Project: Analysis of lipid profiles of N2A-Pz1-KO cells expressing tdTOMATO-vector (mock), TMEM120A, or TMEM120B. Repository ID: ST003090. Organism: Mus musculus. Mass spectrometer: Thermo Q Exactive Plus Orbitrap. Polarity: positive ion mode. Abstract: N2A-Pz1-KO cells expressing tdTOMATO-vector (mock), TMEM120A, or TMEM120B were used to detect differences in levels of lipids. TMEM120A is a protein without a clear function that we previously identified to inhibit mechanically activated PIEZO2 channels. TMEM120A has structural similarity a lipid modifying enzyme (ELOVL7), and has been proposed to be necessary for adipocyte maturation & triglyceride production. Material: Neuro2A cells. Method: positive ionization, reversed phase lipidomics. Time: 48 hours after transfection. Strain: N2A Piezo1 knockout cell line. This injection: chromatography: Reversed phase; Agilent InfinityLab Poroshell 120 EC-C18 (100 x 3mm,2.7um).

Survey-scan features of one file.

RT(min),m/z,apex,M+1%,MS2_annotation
8.21,235.1689,2.5e6,18,
8.28,352.3052,2.0e6,-,C18H42NO5+
8.31,296.2215,2.4e6,19,
8.38,308.2789,5.2e6,16,C16H38NO4+
8.38,291.2524,3.5e6,20,
8.38,244.2267,2.4e6,18,C14H29NO2 [M+H]+
8.42,247.2263,3.3e6,16,
8.43,486.3546,5.0e6,24,
8.43,314.3410,1.7e6,22,
8.45,399.2499,1.3e7,20,C18H39O7P [M+H]+
8.45,500.3703,5.6e6,27,
8.46,621.3025,2.4e6,37,
8.46,313.1428,1.8e6,25,C19H20O4 [M+H]+
8.46,273.1843,1.7e6,-,
8.47,406.2791,1.1e7,21,C20H40NO7+
8.47,259.1535,7.4e6,16,C13H23O5+
8.49,361.2214,1.4e8,20,Tributyl citrate; C18H32O7 [M+H]+
8.49,378.2480,1.0e8,21,Tributyl citrate; C18H32O7 [M+NH4]+
8.49,383.2031,4.3e7,21,
8.49,462.3417,3.1e7,27,
8.49,279.1586,1.5e7,18,
8.49,743.4175,1.3e7,43,
8.49,434.3106,6.4e6,25,
8.50,448.3261,4.7e7,26,
8.50,570.2819,1.8e6,36,
8.51,284.3306,1.1e7,19,C19H42N+
8.54,330.3360,1.9e6,-,C20H44NO2+
8.54,301.1404,1.8e6,21,
8.56,490.2898,2.3e6,26,LPC 14:0; C22H46NO7P [M+Na]+
8.57,468.3078,2.2e7,25,LPC 14:0; C22H46NO7P [M+H]+
8.68,279.2314,3.0e6,20,
8.74,402.3572,2.7e6,26,
8.79,500.2764,7.4e6,28,LPE 20:5; C25H42NO7P [M+H]+
8.81,494.3235,3.8e7,27,
8.81,516.3056,5.6e6,25,
8.81,528.2926,1.7e6,22,
8.82,339.2889,1.7e6,22,C21H39O3+
8.86,599.3184,5.2e6,29,
8.86,581.3078,3.8e6,29,
8.88,476.2767,2.4e6,-,LPE 18:3; C23H42NO7P [M+H]+
8.89,474.2586,1.8e6,22,C21H42NO7P [M+Na]+
8.90,452.2766,2.6e7,24,LPE 16:1; C21H42NO7P [M+H]+
8.90,524.2978,6.9e6,26,
8.95,403.2321,5.1e6,24,
8.97,490.3370,1.9e6,30,
8.99,482.3236,6.2e6,24,
8.99,400.3416,2.9e6,-,C23H46NO4+
9.00,511.3025,2.1e6,25,
9.01,241.2157,2.4e6,17,
9.07,428.3729,1.8e6,30,
9.10,520.3392,9.6e6,29,LPC 18:2; C26H50NO7P [M+H]+
9.10,287.2212,5.1e6,17,2;2;4-Trimethyl-1;3-pentadienol diisobutyrate; C16H30O4 [M+H]+
9.10,386.3986,2.8e6,31,
9.10,568.3390,2.5e6,37,LPC 22:6; C30H50NO7P [M+H]+
9.10,542.3212,1.8e6,27,
9.11,304.2477,1.3e7,18,C16H30O4 [M+NH4]+
9.11,544.3391,7.6e6,30,LPC 20:4; C28H50NO7P [M+H]+
9.18,342.3725,2.8e6,24,
9.21,508.3391,3.0e6,26,
9.21,548.2741,1.7e6,33,
9.22,502.2922,6.4e7,28,
9.22,478.2924,3.6e7,26,
9.22,526.2922,1.8e7,30,LPE 22:6; C27H44NO7P [M+H]+
9.22,524.2743,5.5e6,28,
9.22,272.2579,2.2e6,16,NAE 14:0; C16H33NO2 [M+H]+
9.22,426.3572,1.9e6,27,C25H48NO4+
9.24,289.2368,3.0e6,17,
9.25,358.3674,3.5e6,26,
9.25,306.2634,1.9e6,20,
9.32,466.2924,2.1e6,25,LPE 17:1; C22H44NO7P [M+H]+
9.36,570.3547,3.2e6,26,LPC 22:5; C30H52NO7P [M+H]+
9.40,518.3214,2.6e7,-,LPC 16:0; C24H50NO7P [M+Na]+
9.42,496.3393,1.5e8,27,LPC 16:0; C24H50NO7P [M+H]+
9.42,228.2318,3.0e6,17,C14H30NO+
9.42,1017.6865,2.2e6,57,
9.43,601.3340,6.1e6,33,
9.43,583.3234,4.8e6,28,
9.43,475.2968,1.7e6,-,
9.44,519.3248,6.9e6,17,
9.44,546.3546,4.4e6,32,
9.47,528.3076,1.8e7,30,LPE 22:5; C27H46NO7P [M+H]+
9.47,307.2262,4.6e6,20,C19H31O3+
9.49,526.3130,8.8e6,28,
9.51,570.4568,1.9e6,36,
9.51,270.3150,1.7e6,18,C18H40N+
9.53,370.2007,1.3e7,24,C22H28NO4+
9.53,454.2923,6.0e6,28,LPE 16:0; C21H44NO7P [M+H]+
9.53,430.3886,5.0e6,26,
9.53,353.1742,2.3e6,24,C22H25O4+
9.53,400.3779,2.0e6,25,
9.54,375.1561,3.5e6,25,
9.57,504.3078,3.1e7,27,LPE 20:3; C25H46NO7P [M+H]+
9.57,339.2889,2.4e6,21,
9.60,551.3804,3.8e6,26,
9.61,529.3983,1.9e7,28,
9.62,522.3550,2.1e8,29,LPC 18:1; C26H52NO7P [M+H]+
9.62,1043.7022,2.9e6,63,C52H105N2O14P2+
9.62,526.4305,1.9e6,-,
9.64,544.3366,4.0e7,29,LPC 18:1; C26H52NO7P [M+Na]+
9.64,251.0463,2.9e6,15,
